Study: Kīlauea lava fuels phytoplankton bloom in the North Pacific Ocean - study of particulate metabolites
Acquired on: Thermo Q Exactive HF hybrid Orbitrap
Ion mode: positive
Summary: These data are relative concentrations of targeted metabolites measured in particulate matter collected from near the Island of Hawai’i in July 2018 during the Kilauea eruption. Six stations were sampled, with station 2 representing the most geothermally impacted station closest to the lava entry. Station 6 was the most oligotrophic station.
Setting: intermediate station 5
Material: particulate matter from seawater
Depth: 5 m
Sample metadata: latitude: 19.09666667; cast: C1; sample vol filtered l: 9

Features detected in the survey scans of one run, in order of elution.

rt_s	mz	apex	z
85	98.9846	3.9e4	-
85	110.5220	1.5e5	-
85	210.0612	5.5e4	-
85	226.0386	5.3e4	-
85	150.0267	4.2e4	-
85	194.0097	3.8e4	-
85	264.0471	3.5e4	-
85	123.0554	3.3e4	-
85	124.0871	7.7e4	-
85	144.1019	5.6e4	-
86	239.1754	5.2e5	1
86	94.5460	3.3e5	-
86	117.1025	1.6e5	-
86	178.0723	1.0e5	-
86	200.9912	6.2e4	-
86	186.1853	3.8e4	-
86	311.1238	1.2e5	-
86	116.1436	4.0e4	-
86	183.9882	6.0e4	-
87	311.2078	1.7e5	-
87	362.1810	1.0e5	-
87	141.9836	8.8e4	-
87	345.2021	8.4e4	-
87	135.9702	4.0e4	-
87	167.0700	3.9e4	-
87	180.5737	6.6e4	-
87	169.0088	3.9e4	-
87	215.9833	3.6e4	-
87	105.0372	6.9e4	-
87	103.0323	3.8e4	-
87	172.0968	3.6e4	-
88	99.0141	7.4e4	-
88	229.1182	4.4e4	-
88	246.0366	1.0e5	-
88	157.0859	7.5e4	-
88	309.1921	5.9e4	-
89	247.1666	2.7e5	1
89	160.0968	3.6e4	-
89	104.1074	3.4e4	-
89	230.0594	2.2e5	-
89	189.9590	2.0e5	-
89	110.5220	1.6e5	-
89	143.0274	4.1e4	-
89	181.1223	3.6e4	-
89	125.0599	1.0e5	-
89	142.0863	5.5e4	-
90	120.0238	7.8e5	-
90	241.1182	1.2e5	-
90	403.1209	6.1e4	-
90	181.0836	4.2e4	-
90	185.9419	3.9e4	-
90	239.9666	3.7e4	-
90	167.0699	3.5e4	-
90	113.0170	3.4e4	-
90	284.8495	4.0e4	-
90	97.0289	3.4e4	-
90	229.1547	1.5e5	-
90	216.0946	1.2e5	-
90	99.0140	8.3e4	-
90	148.1120	4.9e4	-
90	235.1692	4.5e4	-
90	128.1071	4.5e4	-
90	356.0859	4.2e4	-
90	179.0637	3.5e4	-
90	215.9833	3.4e4	-
91	216.0957	1.6e5	-
91	191.9561	8.2e4	-
91	200.9911	6.5e4	-
91	111.5222	5.4e4	-
91	257.9771	4.4e4	-
91	196.0067	4.0e4	-
91	110.5220	1.6e5	-
91	223.0965	9.0e4	-
91	167.0698	4.8e4	-
91	142.0098	4.1e4	-
91	260.1508	3.6e4	-
91	101.0965	3.4e4	-
91	121.0650	3.4e4	-
91	180.5747	1.1e5	-
91	253.1182	9.8e4	-
91	248.1315	8.2e4	-
91	155.0702	5.9e4	-
91	169.0663	5.5e4	-
91	208.5750	4.6e4	-
91	181.1273	1.8e5	-
91	160.0228	8.6e4	-
91	217.9538	5.6e4	-
91	127.0391	5.1e4	-
91	341.1016	3.9e4	-
91	184.9609	3.5e4	-
92	122.0601	1.5e5	-
92	169.1273	4.7e4	-
92	140.9958	3.9e4	-
92	120.0238	8.4e5	-
92	90.5074	3.6e4	-
92	309.9390	3.4e4	-
92	167.1067	7.1e4	-
92	214.0640	7.0e4	-
92	167.0697	4.7e4	-
92	110.0604	4.2e4	-
92	151.9786	4.1e4	-
92	121.1014	3.7e4	-
92	100.0332	3.7e4	-
93	174.9534	2.9e5	-
93	238.0673	4.7e4	-
93	203.0915	4.1e4	-
93	319.0536	4.0e4	-
93	93.0704	3.6e4	-
93	99.0140	8.3e4	-
93	183.9884	7.4e4	-
93	111.5219	5.5e4	-
93	149.9561	4.0e4	-
93	104.0091	3.7e4	-
93	310.1396	3.6e4	-
93	130.0863	3.6e4	-
93	223.1077	1.6e5	-
93	151.0614	6.7e4	-
93	299.1602	4.7e4	-
93	136.0216	4.0e4	-
94	176.9719	6.1e5	-
94	196.0829	5.3e5	1
94	96.0530	1.9e5	-
94	108.0811	4.0e4	-
94	171.0992	3.5e5	-
94	110.5220	1.7e5	-
94	275.8889	1.3e5	-
94	120.0810	6.8e4	-
94	331.0728	4.3e4	-
94	212.0777	3.9e4	-
94	272.9415	3.5e4	-
94	124.0413	7.8e5	-
94	177.0546	1.3e5	-
94	280.1292	7.1e4	-
94	209.1536	4.7e4	-
94	159.5597	4.3e4	-
94	114.4976	4.1e4	-
94	154.9802	3.5e4	-
95	264.0471	4.0e4	-
95	103.0322	3.4e4	-
95	189.0596	4.4e4	-
95	254.8236	3.6e4	-
95	141.9586	3.6e5	-
96	142.0038	9.3e4	-
96	163.0116	4.1e4	-
96	181.1223	3.5e4	-
96	163.0423	1.1e5	-
97	111.5221	5.6e4	-
97	169.5637	5.0e4	-
97	108.5179	4.1e4	-
97	195.1016	3.9e4	-
97	185.9419	3.5e4	-
97	94.5469	2.6e5	-
97	226.0531	1.7e5	-
97	96.9614	7.6e4	-
97	169.9976	7.2e4	-
97	208.1194	5.4e4	-
97	213.2836	5.4e4	-
97	222.9196	4.2e4	-
97	166.9908	3.7e4	-
97	176.9538	3.6e4	-
97	174.9567	1.3e5	-
97	222.6030	6.3e4	-
97	200.9912	6.2e4	-
97	214.1152	5.4e4	-
97	298.0420	4.2e4	-
98	148.9770	6.1e5	-
98	186.9563	5.4e5	-
98	183.9884	6.6e4	-
98	172.1525	4.1e4	-
98	128.1071	3.3e4	-
98	328.2329	7.5e5	1
98	130.9665	3.5e5	-
98	194.0673	2.6e5	-
98	111.9687	1.6e5	-
98	321.1310	1.2e5	-
98	231.1703	1.2e5	-
98	180.9898	7.9e4	-
98	140.5336	5.9e4	-
98	133.9269	5.5e4	-
98	161.0646	4.9e4	-
98	97.0081	4.5e4	-
98	104.9082	3.6e4	-
98	236.9852	1.0e5	-
98	293.8548	4.7e4	-
98	167.0697	3.6e4	-
98	319.0535	3.3e4	-
99	94.5464	2.7e5	-
99	172.9962	4.6e4	-
99	129.0527	3.6e4	-
99	195.0877	3.3e4	-
99	110.5219	1.6e5	-
99	140.0682	6.6e4	-
99	173.9579	4.0e4	-
100	346.1859	1.2e5	-
100	222.6042	5.9e4	-
100	223.0635	4.0e4	-
100	360.2226	2.0e5	1
100	237.1232	1.1e5	-
100	403.1534	4.8e4	-
100	135.0805	4.2e4	-
